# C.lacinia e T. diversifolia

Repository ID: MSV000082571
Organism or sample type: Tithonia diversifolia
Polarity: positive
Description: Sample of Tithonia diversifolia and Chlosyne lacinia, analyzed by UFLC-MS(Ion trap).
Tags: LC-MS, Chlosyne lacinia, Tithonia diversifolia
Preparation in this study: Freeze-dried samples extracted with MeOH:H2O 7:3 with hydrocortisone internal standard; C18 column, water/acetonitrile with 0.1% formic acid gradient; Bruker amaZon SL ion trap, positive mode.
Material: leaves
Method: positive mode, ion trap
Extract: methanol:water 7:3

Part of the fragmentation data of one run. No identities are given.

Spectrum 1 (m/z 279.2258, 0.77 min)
131.055 29
149.134 578
191.179 43
197.242 29
201.034 89
201.218 49
205.163 458
219.110 999
221.148 46
238.086 34
261.088 35

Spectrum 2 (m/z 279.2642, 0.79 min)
115.148 30
127.054 33
149.135 999
175.157 53
180.023 51
191.021 66
201.134 108
204.864 71
205.150 554
214.148 24
215.176 58
218.840 40
219.139 908
220.211 35
223.223 41
233.117 37
252.148 29
261.214 69

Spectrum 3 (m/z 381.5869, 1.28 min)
135.145 42
163.181 110
173.218 45
174.992 72
179.146 198
181.202 284
183.124 93
187.214 110
197.165 531
199.219 207
201.138 213
205.123 62
215.176 748
217.083 93
219.212 46
221.148 66
225.122 346
243.153 999
247.220 139
261.206 680
275.196 244
279.295 66
293.206 153
331.086 85
336.180 60
345.109 55
363.318 47
364.234 75

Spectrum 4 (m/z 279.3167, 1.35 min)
149.137 999
167.180 71
191.057 53
201.095 125
205.147 292
215.272 34
219.150 853
221.117 35
223.180 88
225.211 90
235.242 25
243.211 40
261.124 97

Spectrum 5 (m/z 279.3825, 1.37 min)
149.087 999
201.186 72
205.163 401
219.136 891
243.118 34
261.117 27

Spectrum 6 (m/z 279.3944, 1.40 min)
149.093 999
151.148 29
179.117 27
191.085 22
201.106 160
205.155 391
219.114 997
243.171 34
255.148 34
261.218 66

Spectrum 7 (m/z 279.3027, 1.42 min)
149.117 961
166.211 40
173.117 36
182.054 30
201.093 168
205.110 308
215.242 29
219.132 999
223.180 22

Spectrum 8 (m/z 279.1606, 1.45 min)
149.126 974
167.148 23
201.123 193
205.110 377
219.165 999
222.930 38
260.304 33
261.154 24

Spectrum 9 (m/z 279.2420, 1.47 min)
121.148 31
149.100 999
167.054 39
175.054 21
191.176 83
197.179 24
201.131 200
204.883 104
205.144 340
219.123 956
237.285 74
260.211 33
261.222 24
270.179 66

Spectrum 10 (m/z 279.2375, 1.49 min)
149.121 974
169.180 41
201.140 182
205.134 281
219.134 999

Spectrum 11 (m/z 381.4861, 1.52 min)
135.163 49
145.122 37
161.130 43
163.186 115
169.127 97
171.130 41
173.173 51
175.159 82
179.195 109
181.191 360
184.131 35
187.191 108
191.119 46
197.165 201
199.157 192
201.181 193
205.239 102
215.163 650
221.145 50
225.142 482
229.201 137
233.221 66
243.187 999
247.116 60
261.174 546
275.177 189
279.158 53
293.154 189

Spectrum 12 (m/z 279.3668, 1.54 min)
117.140 21
121.136 29
149.112 736
201.100 108
205.119 434
219.083 999
225.273 31
243.191 24
247.242 21
261.134 44

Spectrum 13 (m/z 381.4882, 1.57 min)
147.161 74
156.179 42
157.175 69
163.170 139
165.103 48
169.185 66
173.113 77
181.183 205
187.213 117
197.187 256
199.154 108
205.212 57
215.197 573
217.197 44
221.131 67
225.149 220
229.290 57
233.206 127
243.165 999
244.180 52
247.200 106
257.120 98
257.312 52
261.198 805
275.188 286
279.249 53
293.232 78
363.222 95

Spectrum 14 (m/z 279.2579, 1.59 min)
149.122 999
159.117 29
171.116 32
201.116 178
205.189 476
215.179 24
219.096 858
246.054 65
260.305 31

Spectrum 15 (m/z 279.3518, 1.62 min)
149.122 881
167.060 46
173.122 32
201.191 189
205.153 379
219.134 999
221.180 25
223.029 33
235.273 34
243.211 22
261.141 36

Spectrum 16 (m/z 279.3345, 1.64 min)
133.148 43
149.171 809
191.113 125
201.053 21
205.138 264
219.147 999
223.149 110
261.198 91

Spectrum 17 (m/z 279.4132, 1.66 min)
149.111 999
167.211 37
201.174 86
202.148 116
205.125 973
219.122 979
220.117 36
247.210 60

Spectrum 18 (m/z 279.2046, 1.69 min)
149.115 831
191.117 42
201.153 117
205.120 348
217.179 20
219.122 999
223.086 22
229.117 27
232.244 34
236.273 60
243.093 59
260.179 53
261.273 29
263.211 35

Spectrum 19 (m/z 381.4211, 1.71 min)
145.180 61
157.101 74
159.191 57
161.188 169
163.150 95
165.176 52
169.183 79
171.161 122
173.211 117
181.160 184
187.192 322
197.121 222
199.177 111
201.095 161
203.197 54
205.174 85
215.201 801
217.202 90
219.117 73
225.130 379
243.137 798
247.156 101
261.195 999
275.174 399
279.150 60
293.145 166
345.244 81
363.265 61

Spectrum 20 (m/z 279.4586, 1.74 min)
143.179 38
149.115 999
161.211 34
166.992 50
173.148 36
201.173 176
205.101 548
215.189 52
219.135 865
243.211 24
261.191 35

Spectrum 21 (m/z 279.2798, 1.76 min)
149.127 873
167.120 61
173.179 23
175.211 37
183.148 42
186.086 25
201.143 138
205.165 301
208.211 24
219.143 999
223.218 21
242.117 64
243.148 20
271.273 24

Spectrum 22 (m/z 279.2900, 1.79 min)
119.117 27
149.081 999
189.211 29
201.149 328
205.147 374
215.251 29
219.135 768
235.086 30
243.149 41
261.147 144

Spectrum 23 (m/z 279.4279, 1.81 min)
149.123 999
201.080 119
201.190 21
205.165 399
215.179 32
219.127 989
220.148 31
223.148 33
243.148 28
261.163 42

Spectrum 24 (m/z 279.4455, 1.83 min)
149.123 763
173.143 56
201.111 192
205.133 599
219.135 999
223.206 44
233.148 47
243.179 41
261.146 70

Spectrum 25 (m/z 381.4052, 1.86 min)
141.049 66
145.137 97
149.177 56
157.167 57
161.183 135
163.150 165
169.174 116
171.192 68
173.146 60
179.155 63
181.176 276
184.147 54
187.189 215
197.184 453
199.190 325
201.168 296
205.220 174
215.200 707
217.178 63
225.177 533
233.213 87
243.180 909
247.240 126
261.167 999
275.213 278
279.112 119
293.236 63
363.271 134

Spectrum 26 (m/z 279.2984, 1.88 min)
149.137 999
161.086 46
179.211 44
201.133 178
205.031 572
209.117 37
219.097 764
222.148 28
247.148 21
261.075 33

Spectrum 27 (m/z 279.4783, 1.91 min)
149.135 994
167.180 20
201.151 175
205.150 518
215.193 47
219.144 999
251.242 23
261.269 51

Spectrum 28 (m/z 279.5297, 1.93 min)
149.109 983
175.148 67
177.148 23
189.086 25
191.086 25
201.085 90
205.096 447
219.138 999
223.114 97
243.117 44
251.148 43

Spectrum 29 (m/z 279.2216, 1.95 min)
149.096 999
166.179 23
179.179 30
185.211 48
191.114 75
201.116 345
204.057 24
204.772 128
205.126 756
219.135 927
223.180 72
225.211 67
243.156 169
260.166 40
261.135 75

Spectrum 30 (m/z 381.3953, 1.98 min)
131.173 59
137.086 37
149.058 40
161.185 68
163.130 159
169.168 251
179.221 141
181.192 370
182.180 47
183.106 55
187.218 138
197.194 320
199.174 250
201.199 168
205.181 95
215.188 524
217.161 65
221.212 44
225.202 207
229.066 40
233.166 110
243.167 999
247.252 104
261.208 748
275.171 421
279.147 130
293.300 130
363.192 104

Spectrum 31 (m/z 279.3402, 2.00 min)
149.120 639
167.055 31
191.156 61
201.038 217
205.118 354
217.117 44
219.120 999
223.242 32
232.242 23
243.085 28
256.055 28
261.156 124

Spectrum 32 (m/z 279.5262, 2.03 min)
149.133 647
172.992 35
191.198 42
201.100 196
205.154 368
215.054 28
217.273 51
219.134 999
233.086 25

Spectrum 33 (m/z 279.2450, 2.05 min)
149.120 999
167.086 24
173.054 37
186.023 33
201.178 113
205.004 302
205.227 160
215.148 39
219.154 699
221.179 24
223.242 39
225.086 22
260.173 52

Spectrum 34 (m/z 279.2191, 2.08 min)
149.151 807
153.179 52
191.185 23
193.086 20
201.090 113
205.149 624
214.992 34
215.222 25
219.133 999
221.179 45
223.096 51
231.117 30
260.148 50
261.117 187

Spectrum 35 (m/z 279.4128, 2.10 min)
149.150 999
175.929 35
188.148 55
201.141 140
204.767 57
205.153 498
219.141 605
229.211 29
233.242 37
261.092 55

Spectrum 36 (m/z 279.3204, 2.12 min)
147.117 41
149.130 630
167.148 39
201.118 144
203.137 32
205.097 399
216.273 35
219.144 999
242.273 21
243.110 27
261.174 49

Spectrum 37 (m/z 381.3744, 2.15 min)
157.183 47
159.132 58
161.094 71
163.196 135
169.154 143
173.037 68
179.211 129
181.186 347
187.196 177
193.128 56
197.164 455
199.156 214
201.198 158
205.224 42
215.186 894
221.242 38
225.198 316
229.207 42
243.159 999
247.226 72
261.219 525
275.201 411
279.204 97
293.204 171
321.268 86
327.274 50
349.148 47
363.222 106

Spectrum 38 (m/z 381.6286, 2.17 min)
149.192 59
155.183 119
163.131 175
171.150 48
173.196 65
179.168 142
181.196 215
184.095 85
187.071 96
191.240 51
195.179 47
197.211 525
199.145 140
201.189 175
205.164 59
211.270 64
215.209 518
217.143 135
225.099 171
243.188 999
247.266 142
261.202 729
275.203 361
279.243 71
293.167 166
299.273 78
363.286 52
364.368 57

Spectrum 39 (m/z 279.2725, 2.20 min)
149.119 795
201.111 131
205.150 539
219.141 999
221.148 37
233.211 23
243.194 34
261.274 104

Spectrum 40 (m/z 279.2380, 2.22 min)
131.117 25
149.134 999
159.179 23
187.055 38
201.137 99
202.211 32
205.149 375
219.130 675
223.189 30
260.210 33

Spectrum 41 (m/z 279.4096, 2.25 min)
149.122 871
167.087 22
173.067 39
175.166 31
201.101 123
205.147 481
209.148 29
219.113 999
261.206 75

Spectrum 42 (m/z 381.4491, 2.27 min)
131.145 69
157.138 57
161.146 127
167.173 55
169.203 126
171.119 100
173.195 113
179.228 105
181.150 186
183.184 87
187.116 122
197.172 376
199.145 151
201.136 103
203.072 145
205.159 89
215.162 818
219.217 140
221.150 66
225.187 525
229.236 56
233.249 122
243.173 999
247.136 183
261.179 793
275.234 326
293.233 130
363.315 85

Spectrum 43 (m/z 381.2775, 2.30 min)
135.163 142
159.172 56
161.156 199
166.044 88
169.189 213
171.159 207
173.139 97
179.112 147
181.185 235
183.186 86
187.186 180
193.176 90
197.197 434
199.188 293
201.177 188
205.185 98
215.202 572
217.138 149
219.210 67
225.158 319
229.215 74
233.184 100
243.160 858
257.201 59
261.199 999
275.155 297
279.264 155
363.237 64

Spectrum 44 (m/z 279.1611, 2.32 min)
135.055 24
149.110 999
191.067 71
201.146 111
205.185 230
219.097 738
223.152 22
225.210 26
233.284 26
242.964 27
261.142 52

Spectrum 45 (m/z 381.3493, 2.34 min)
161.201 75
169.084 63
173.157 101
179.191 142
181.176 250
183.117 29
187.190 169
189.153 75
193.179 43
197.113 377
199.213 144
201.094 190
205.234 129
215.127 375
217.178 37
219.211 48
221.217 49
225.183 353
229.197 112
233.237 94
235.174 29
243.182 999
247.167 99
257.108 57
261.195 542
275.203 254
279.231 48
293.133 99

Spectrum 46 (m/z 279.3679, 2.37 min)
149.127 999
167.180 30
191.138 22
201.079 104
205.079 453
205.253 56
219.151 892
250.211 31
261.202 34

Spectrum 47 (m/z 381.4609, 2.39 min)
135.155 43
145.148 60
154.148 50
161.171 105
169.207 199
171.136 71
173.206 44
177.077 52
179.131 192
181.151 238
183.227 79
187.192 94
197.164 296
199.174 199
201.171 194
205.139 115
215.199 665
217.217 99
225.198 269
233.049 49
243.170 999
247.232 147
261.193 587
275.182 215
279.223 42
293.218 146
331.196 65
363.147 40

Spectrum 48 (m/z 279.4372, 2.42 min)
121.086 33
149.103 960
181.210 52
191.144 37
197.086 23
201.108 234
205.083 606
215.179 65
219.132 999
220.086 41
233.242 30

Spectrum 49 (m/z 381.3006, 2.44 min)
131.175 68
143.189 76
149.114 92
161.107 138
162.988 74
165.047 176
171.206 115
181.150 198
183.175 70
187.176 143
193.200 88
195.191 86
197.193 466
199.143 164
201.145 271
203.132 82
215.184 566
217.199 128
219.138 89
225.164 262
233.145 72
243.152 999
261.182 557
275.238 320
279.156 80
293.228 81
349.237 70
363.207 103

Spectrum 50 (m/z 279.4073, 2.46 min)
149.135 728
191.117 64
201.090 143
202.180 41
205.081 389
219.116 999
223.117 26
237.273 24

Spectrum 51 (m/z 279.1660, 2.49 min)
149.125 984
201.155 221
205.146 363
219.136 999
225.180 31
261.238 60
